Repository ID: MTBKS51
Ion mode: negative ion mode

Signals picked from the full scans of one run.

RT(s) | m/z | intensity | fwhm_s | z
10 | 137.009 | 4.8e1 | 43 | -
43 | 500.918 | 2.9e2 | 4 | -
43 | 502.918 | 2.4e2 | 3 | -
43 | 386.941 | 1.9e2 | 2 | -
43 | 501.922 | 1.6e2 | 3 | -
43 | 532.873 | 1.5e2 | 4 | -
43 | 388.942 | 1.1e2 | 3 | -
43 | 632.875 | 1.1e2 | 3 | -
43 | 404.914 | 1.0e2 | 3 | -
43 | 614.897 | 9.7e1 | 2 | -
43 | 387.940 | 8.6e1 | 4 | -
43 | 115.990 | 5.6e1 | 5 | -
43 | 648.845 | 5.1e1 | 3 | -
43 | 272.957 | 6.2e2 | 4 | -
43 | 288.936 | 4.4e2 | 4 | -
43 | 402.915 | 3.1e2 | 4 | -
43 | 174.956 | 2.6e2 | 5 | -
43 | 630.876 | 1.4e2 | 3 | -
43 | 304.913 | 1.0e2 | 4 | -
43 | 290.937 | 9.8e1 | 4 | -
43 | 744.860 | 7.1e1 | 3 | -
43 | 534.870 | 6.8e1 | 3 | 1
43 | 860.834 | 6.0e1 | 2 | -
43 | 116.987 | 5.5e1 | 5 | -
43 | 647.853 | 5.3e1 | 2 | -
43 | 874.804 | 4.6e1 | 3 | -
44 | 516.896 | 3.0e2 | 3 | 1
44 | 114.987 | 2.7e2 | 5 | -
44 | 273.961 | 2.1e2 | 4 | -
44 | 631.875 | 9.4e1 | 4 | -
44 | 130.973 | 9.3e1 | 4 | -
44 | 745.859 | 5.9e1 | 3 | -
44 | 617.897 | 5.3e1 | 3 | -
44 | 778.807 | 4.0e1 | 2 | -
44 | 146.960 | 5.2e1 | 5 | -
45 | 274.957 | 2.4e2 | 4 | -
46 | 158.976 | 6.7e2 | 6 | 1
46 | 326.901 | 5.9e2 | 2 | -
46 | 245.063 | 2.1e2 | 2 | -
46 | 410.863 | 4.4e2 | 2 | -
46 | 131.081 | 1.7e2 | 5 | -
46 | 830.665 | 1.2e2 | 2 | -
46 | 243.942 | 1.2e2 | 2 | -
46 | 145.931 | 6.8e1 | 3 | -
46 | 636.840 | 5.9e1 | 2 | -
47 | 296.880 | 1.3e3 | 4 | -
47 | 380.842 | 1.1e3 | 3 | 1
47 | 464.802 | 9.1e2 | 3 | 1
47 | 548.764 | 8.9e2 | 3 | -
47 | 632.726 | 7.6e2 | 3 | -
47 | 800.647 | 6.5e2 | 3 | -
47 | 716.685 | 6.5e2 | 3 | -
47 | 802.652 | 4.7e2 | 3 | -
47 | 884.609 | 4.6e2 | 3 | -
47 | 718.685 | 4.1e2 | 3 | -
47 | 634.725 | 3.8e2 | 3 | -
47 | 968.570 | 3.4e2 | 2 | -
47 | 1222.460 | 3.2e2 | 2 | -
47 | 1136.492 | 2.6e2 | 2 | -
47 | 215.045 | 1.9e2 | 3 | -
47 | 1474.351 | 1.8e2 | 2 | -
47 | 1349.409 | 1.3e2 | 3 | -
47 | 112.986 | 1.1e2 | 4 | -
47 | 552.762 | 8.2e1 | 3 | -
47 | 214.919 | 7.9e1 | 4 | -
47 | 212.920 | 4.6e2 | 4 | -
48 | 806.605 | 9.8e2 | 2 | -
48 | 808.606 | 7.0e2 | 2 | -
48 | 890.566 | 6.4e2 | 2 | -
48 | 722.643 | 5.7e2 | 2 | -
48 | 554.721 | 4.7e2 | 3 | -
48 | 724.642 | 4.0e2 | 2 | -
48 | 976.532 | 3.6e2 | 2 | -
48 | 640.680 | 3.6e2 | 3 | -
48 | 130.959 | 2.6e2 | 5 | -
48 | 556.720 | 2.6e2 | 2 | -
48 | 1062.501 | 1.9e2 | 3 | -
48 | 804.642 | 1.0e2 | 4 | -
48 | 128.957 | 2.6e3 | 4 | -
48 | 470.761 | 6.6e2 | 3 | -
48 | 812.568 | 4.1e2 | 2 | -
48 | 728.607 | 3.9e2 | 2 | -
48 | 472.760 | 3.1e2 | 3 | -
48 | 814.575 | 3.0e2 | 2 | -
48 | 388.802 | 2.2e2 | 3 | -
48 | 129.964 | 8.3e1 | 4 | -
49 | 760.609 | 4.8e2 | 2 | -
49 | 676.649 | 1.6e2 | 4 | -
49 | 333.060 | 1.6e2 | 5 | -
49 | 187.997 | 4.7e2 | 2 | -
49 | 257.067 | 2.9e2 | 2 | -
49 | 706.659 | 1.1e2 | 3 | -
50 | 131.045 | 6.7e2 | 2 | -
50 | 173.102 | 5.5e2 | 2 | -
50 | 104.034 | 4.9e2 | 2 | -
50 | 128.036 | 8.8e1 | 5 | -
50 | 114.019 | 6.9e1 | 3 | -
51 | 162.937 | 2.7e3 | 2 | -
51 | 208.058 | 2.8e2 | 2 | -
51 | 164.938 | 2.5e2 | 2 | -
51 | 538.730 | 2.3e2 | 4 | -
51 | 364.843 | 2.8e2 | 2 | -
51 | 465.794 | 1.9e2 | 2 | -
51 | 399.822 | 1.5e2 | 2 | -
51 | 263.892 | 1.2e2 | 2 | -
52 | 245.042 | 2.2e2 | 6 | -
52 | 146.045 | 1.2e2 | 3 | -
52 | 102.056 | 4.9e1 | 3 | -
53 | 107.994 | 6.2e1 | 5 | -
53 | 165.041 | 5.7e1 | 4 | -
54 | 135.029 | 6.8e1 | 4 | -
54 | 738.924 | 4.7e1 | 4 | -
55 | 603.001 | 1.0e2 | 6 | -
55 | 316.741 | 1.7e2 | 2 | -
55 | 126.906 | 6.5e1 | 4 | -
55 | 368.821 | 4.8e1 | 3 | -
56 | 232.890 | 1.9e2 | 4 | -
56 | 267.074 | 6.9e1 | 4 | -
56 | 262.060 | 6.1e1 | 2 | -
56 | 1161.268 | 1.0e3 | 2 | 1
56 | 575.011 | 2.8e2 | 4 | -
56 | 197.918 | 2.0e2 | 5 | -
56 | 505.055 | 2.0e2 | 2 | -
56 | 1262.224 | 1.8e2 | 3 | 1
56 | 719.196 | 1.8e2 | 2 | -
56 | 1297.210 | 1.6e2 | 4 | 1
56 | 882.153 | 1.4e2 | 3 | -
56 | 847.168 | 1.3e2 | 2 | -
56 | 406.107 | 9.5e1 | 2 | -
56 | 135.922 | 8.4e1 | 4 | -
56 | 263.892 | 8.2e1 | 4 | -
56 | 913.254 | 7.5e1 | 3 | -
56 | 921.100 | 6.8e1 | 3 | 1
56 | 261.076 | 6.7e1 | 6 | -
56 | 566.042 | 6.5e1 | 3 | -
56 | 137.921 | 4.3e1 | 3 | -
57 | 781.197 | 1.6e3 | 2 | 1
57 | 422.021 | 1.6e3 | 3 | 1
57 | 341.102 | 1.5e3 | 2 | -
57 | 377.083 | 9.3e2 | 3 | 1
57 | 683.221 | 7.6e2 | 2 | -
57 | 440.087 | 6.1e2 | 3 | -
57 | 819.146 | 6.0e2 | 3 | 1
57 | 1503.394 | 4.9e2 | 2 | 1
57 | 337.077 | 4.6e2 | 3 | -
57 | 1123.313 | 3.7e2 | 3 | -
57 | 566.156 | 3.6e2 | 2 | 1
57 | 601.131 | 3.5e2 | 2 | -
57 | 209.065 | 3.3e2 | 2 | -
57 | 376.036 | 3.2e2 | 2 | -
57 | 342.112 | 3.0e2 | 2 | -
57 | 441.081 | 2.7e2 | 2 | -
57 | 917.129 | 2.7e2 | 3 | 1
57 | 242.078 | 2.4e2 | 2 | -
57 | 179.055 | 2.2e2 | 3 | -
57 | 189.003 | 1.6e2 | 2 | -
57 | 531.122 | 1.4e2 | 2 | -
57 | 175.026 | 1.3e2 | 4 | -
57 | 943.247 | 1.1e2 | 2 | -
57 | 557.950 | 9.2e1 | 3 | -
57 | 522.985 | 8.2e1 | 3 | -
57 | 1346.328 | 7.7e1 | 2 | -
57 | 1005.231 | 7.7e1 | 2 | -
57 | 835.109 | 6.3e1 | 3 | -
57 | 113.030 | 5.5e1 | 3 | -
57 | 760.068 | 8.9e1 | 3 | -
57 | 503.161 | 7.7e1 | 4 | -
57 | 491.988 | 7.5e1 | 10 | -
57 | 577.017 | 5.0e1 | 4 | -
57 | 161.047 | 4.5e1 | 3 | -
58 | 133.014 | 1.9e2 | 9 | -
58 | 115.003 | 1.1e2 | 9 | -
59 | 165.906 | 4.2e1 | 6 | -
61 | 565.046 | 3.7e2 | 16 | 1
61 | 612.958 | 7.1e1 | 7 | -
72 | 344.031 | 7.5e1 | 9 | -
73 | 493.953 | 7.9e1 | 20 | -
75 | 137.009 | 4.5e1 | 23 | -
78 | 424.026 | 1.7e2 | 3 | -
78 | 819.007 | 1.1e2 | 3 | -
79 | 422.023 | 9.5e2 | 3 | -
79 | 862.177 | 6.4e1 | 3 | -
80 | 361.035 | 1.1e2 | 6 | -
80 | 759.015 | 5.9e1 | 10 | -
81 | 337.079 | 1.1e2 | 4 | -
81 | 1152.015 | 7.5e1 | 8 | 1
81 | 345.912 | 4.6e1 | 5 | -
81 | 1130.010 | 8.0e1 | 3 | 1
81 | 248.849 | 5.5e1 | 5 | -
82 | 755.014 | 1.3e3 | 10 | 1
82 | 769.973 | 2.0e2 | 8 | 1
82 | 259.015 | 1.0e2 | 9 | 1
82 | 274.993 | 6.5e1 | 8 | -
82 | 437.987 | 1.1e2 | 6 | 1
82 | 690.018 | 7.5e1 | 11 | 1
82 | 358.477 | 4.2e1 | 5 | -
83 | 437.982 | 1.1e2 | 10 | 1
83 | 772.980 | 4.8e1 | 9 | -
84 | 1421.146 | 4.0e1 | 4 | -
85 | 362.030 | 7.8e1 | 9 | -
86 | 1024.145 | 4.3e2 | 10 | 1
86 | 718.032 | 1.3e2 | 6 | -
87 | 665.107 | 9.9e1 | 7 | -
87 | 703.064 | 1.6e2 | 10 | 1
87 | 815.991 | 4.9e1 | 7 | -
87 | 565.044 | 4.3e1 | 3 | -
87 | 288.065 | 4.2e1 | 7 | -
87 | 137.011 | 3.9e1 | 3 | -
88 | 1027.135 | 6.8e1 | 7 | -
88 | 719.037 | 6.2e1 | 8 | 1
88 | 306.076 | 4.1e2 | 9 | 1
88 | 272.090 | 1.3e2 | 8 | -
88 | 666.077 | 1.0e2 | 5 | 1
88 | 457.960 | 9.1e1 | 7 | 1
88 | 254.078 | 8.8e1 | 6 | 1
88 | 344.033 | 7.1e1 | 8 | 1
89 | 143.047 | 5.6e1 | 6 | -
89 | 128.035 | 4.6e1 | 8 | -
89 | 210.087 | 4.5e1 | 8 | -
92 | 540.054 | 2.1e2 | 6 | 1
93 | 1021.140 | 1.1e2 | 6 | 1
93 | 456.944 | 1.1e2 | 12 | -
95 | 759.010 | 5.6e1 | 3 | -
95 | 345.911 | 5.5e1 | 3 | -
96 | 770.973 | 1.2e2 | 5 | -
96 | 456.949 | 1.1e2 | 26 | -
96 | 248.849 | 7.3e1 | 6 | -
98 | 767.968 | 4.8e1 | 4 | -
99 | 290.983 | 4.8e1 | 8 | -
99 | 357.996 | 3.2e3 | 24 | -
99 | 637.106 | 6.7e1 | 9 | -
99 | 691.024 | 4.6e1 | 12 | -
100 | 741.024 | 2.3e2 | 11 | -
100 | 362.031 | 1.0e2 | 7 | -
100 | 743.022 | 6.1e1 | 7 | -
100 | 437.982 | 2.7e2 | 7 | 1
100 | 739.043 | 2.2e2 | 12 | 1
100 | 248.848 | 8.4e1 | 6 | -
100 | 759.017 | 6.5e1 | 4 | -
100 | 607.914 | 4.9e1 | 5 | -
100 | 767.980 | 4.7e1 | 9 | -
101 | 769.972 | 6.3e2 | 11 | 1
101 | 358.474 | 4.4e2 | 6 | -
101 | 1130.016 | 4.1e2 | 9 | 1
101 | 717.058 | 2.9e2 | 9 | 1
101 | 259.013 | 2.2e2 | 11 | -
101 | 1129.011 | 2.1e2 | 9 | -
101 | 770.972 | 1.9e2 | 6 | -
101 | 274.991 | 1.5e2 | 9 | -
101 | 1134.012 | 9.2e1 | 8 | 1
101 | 868.947 | 6.8e1 | 12 | 1
101 | 195.035 | 5.6e1 | 8 | -
101 | 1114.043 | 5.5e1 | 6 | -
101 | 227.023 | 4.5e1 | 7 | -
101 | 359.022 | 1.8e3 | 14 | -
101 | 360.017 | 1.6e3 | 14 | -
101 | 358.595 | 5.5e2 | 6 | -
101 | 437.987 | 3.1e2 | 9 | 1
101 | 116.018 | 1.0e2 | 8 | -
101 | 290.989 | 6.1e1 | 5 | -
101 | 241.002 | 4.7e1 | 9 | -
101 | 527.965 | 4.4e1 | 5 | -
102 | 758.015 | 1.1e2 | 6 | -
102 | 1100.052 | 4.7e1 | 8 | -
103 | 690.015 | 1.7e2 | 11 | -
103 | 161.987 | 1.5e2 | 12 | 1
103 | 361.039 | 1.8e2 | 24 | -
103 | 772.974 | 9.0e1 | 12 | 1
104 | 526.952 | 8.1e1 | 5 | -
106 | 456.943 | 9.5e1 | 5 | -
112 | 137.009 | 4.8e1 | 21 | -
112 | 763.217 | 1.2e2 | 3 | 1
113 | 649.104 | 4.1e1 | 4 | -
114 | 611.143 | 6.2e2 | 4 | 1
114 | 665.062 | 5.6e1 | 4 | -
115 | 513.145 | 9.6e1 | 4 | -
118 | 645.185 | 8.2e1 | 3 | 1
119 | 763.212 | 1.3e2 | 3 | 1
121 | 647.207 | 8.4e1 | 4 | -
123 | 685.181 | 4.9e1 | 4 | -
126 | 645.192 | 6.1e1 | 3 | -
132 | 303.074 | 4.7e1 | 3 | -
135 | 362.031 | 1.0e2 | 4 | -
135 | 580.146 | 9.4e1 | 4 | -
135 | 363.034 | 5.2e1 | 4 | -
137 | 470.959 | 5.6e1 | 4 | -
138 | 372.034 | 1.7e3 | 3 | -
138 | 373.047 | 3.6e2 | 4 | -
138 | 374.042 | 3.2e2 | 4 | -
139 | 536.111 | 7.8e2 | 3 | 1
139 | 590.028 | 7.9e1 | 2 | -
139 | 589.022 | 5.9e1 | 4 | -
144 | 464.071 | 1.5e2 | 3 | 1
144 | 481.059 | 1.5e2 | 3 | -
145 | 224.055 | 2.5e2 | 3 | -
145 | 163.039 | 6.3e1 | 3 | -
146 | 208.062 | 1.7e2 | 3 | -
146 | 341.093 | 3.8e2 | 3 | 1
148 | 303.072 | 1.5e2 | 3 | 1
148 | 401.990 | 4.9e1 | 3 | -
154 | 164.073 | 8.1e1 | 3 | -
154 | 164.071 | 6.3e1 | 3 | -
154 | 147.044 | 4.2e1 | 3 | -
155 | 408.029 | 5.1e2 | 3 | -
155 | 407.034 | 4.7e2 | 3 | -
155 | 479.045 | 1.6e2 | 3 | -
155 | 463.047 | 1.5e2 | 3 | -
155 | 477.029 | 1.3e2 | 4 | -
155 | 358.028 | 4.7e1 | 9 | -
155 | 422.025 | 3.8e2 | 4 | 1
155 | 504.956 | 8.0e1 | 3 | -
160 | 315.075 | 4.5e1 | 4 | -
161 | 322.095 | 8.2e1 | 3 | -
161 | 137.009 | 5.1e1 | 31 | -
166 | 138.056 | 6.1e1 | 4 | -
170 | 404.007 | 1.2e2 | 3 | 1
172 | 478.085 | 1.4e3 | 3 | 1
172 | 197.043 | 5.6e1 | 3 | -
175 | 385.111 | 4.2e1 | 4 | -
177 | 447.114 | 5.7e1 | 3 | -
178 | 727.194 | 2.4e2 | 3 | 1
178 | 386.059 | 1.6e2 | 3 | -
189 | 508.099 | 2.1e2 | 3 | 1
189 | 137.010 | 4.7e1 | 24 | -
189 | 422.054 | 8.2e1 | 2 | -
189 | 393.098 | 4.1e1 | 3 | -
190 | 323.130 | 1.1e3 | 3 | -
190 | 700.192 | 1.1e2 | 3 | 1
190 | 377.058 | 7.4e1 | 5 | 1
193 | 285.059 | 5.9e2 | 4 | -
193 | 286.067 | 9.4e1 | 3 | -
193 | 429.983 | 4.9e1 | 3 | -
195 | 137.014 | 7.3e1 | 6 | -
197 | 267.089 | 4.6e1 | 3 | -
198 | 551.175 | 1.4e2 | 3 | -
201 | 137.009 | 4.1e1 | 6 | -
202 | 591.020 | 3.0e2 | 3 | -
202 | 593.025 | 6.8e1 | 2 | -
202 | 534.076 | 4.2e1 | 2 | -
203 | 985.220 | 2.7e2 | 3 | -
203 | 1038.125 | 1.5e2 | 2 | 1
203 | 987.212 | 8.4e1 | 3 | -
203 | 493.092 | 3.1e3 | 2 | -
203 | 494.099 | 2.8e3 | 3 | 1
203 | 940.166 | 7.3e2 | 3 | 1
203 | 428.105 | 3.5e2 | 3 | -
203 | 993.081 | 2.7e2 | 3 | 1
203 | 572.064 | 2.4e2 | 3 | -
203 | 860.210 | 1.5e2 | 3 | -
203 | 962.141 | 8.1e1 | 2 | -
203 | 964.136 | 7.6e1 | 3 | -
203 | 978.118 | 4.8e1 | 2 | -
204 | 450.053 | 3.3e2 | 4 | -
204 | 896.121 | 1.7e2 | 2 | -
204 | 1442.158 | 1.0e2 | 3 | -
204 | 545.019 | 4.3e1 | 4 | -
204 | 448.047 | 2.8e3 | 2 | -
204 | 449.036 | 2.0e3 | 2 | -
204 | 815.158 | 5.0e2 | 3 | 1
204 | 447.687 | 4.9e2 | 2 | -
204 | 948.024 | 3.2e2 | 4 | 1
204 | 479.045 | 2.8e2 | 3 | 1
204 | 447.553 | 2.0e2 | 2 | -
204 | 388.074 | 1.9e2 | 3 | -
204 | 917.094 | 1.4e2 | 3 | -
204 | 463.051 | 1.2e2 | 4 | 1
204 | 933.076 | 9.5e1 | 4 | -
204 | 259.011 | 8.4e1 | 4 | -
204 | 445.036 | 6.2e1 | 5 | -
204 | 290.992 | 5.6e1 | 4 | -
204 | 920.081 | 5.3e1 | 4 | -
204 | 951.032 | 5.2e1 | 3 | -
204 | 528.021 | 4.4e1 | 4 | -
205 | 545.975 | 1.8e2 | 4 | -
205 | 927.112 | 6.1e1 | 3 | -
206 | 865.165 | 3.1e2 | 2 | 1
206 | 417.097 | 1.6e3 | 3 | -
206 | 418.107 | 3.0e2 | 3 | -
206 | 451.051 | 2.5e2 | 6 | 1
206 | 517.028 | 5.7e1 | 4 | -
206 | 541.974 | 4.5e1 | 3 | -
207 | 223.061 | 4.0e2 | 3 | -
207 | 385.116 | 1.3e2 | 3 | 1
207 | 137.018 | 1.2e2 | 2 | -
207 | 470.017 | 8.8e1 | 3 | -
207 | 471.026 | 7.2e1 | 3 | -
207 | 537.201 | 5.6e1 | 2 | -
209 | 902.266 | 4.3e1 | 3 | -
210 | 494.095 | 5.6e1 | 3 | -
210 | 160.041 | 4.1e1 | 3 | -
211 | 388.074 | 3.5e2 | 3 | -
211 | 390.072 | 6.4e1 | 3 | -
214 | 755.197 | 1.3e2 | 3 | 1
215 | 323.137 | 4.9e1 | 3 | 1
220 | 492.110 | 4.3e1 | 3 | -
221 | 683.246 | 6.0e1 | 4 | -
222 | 508.099 | 1.9e2 | 5 | 1
222 | 247.064 | 5.3e1 | 3 | -
224 | 771.200 | 5.1e2 | 3 | 1
224 | 841.132 | 4.5e1 | 3 | -
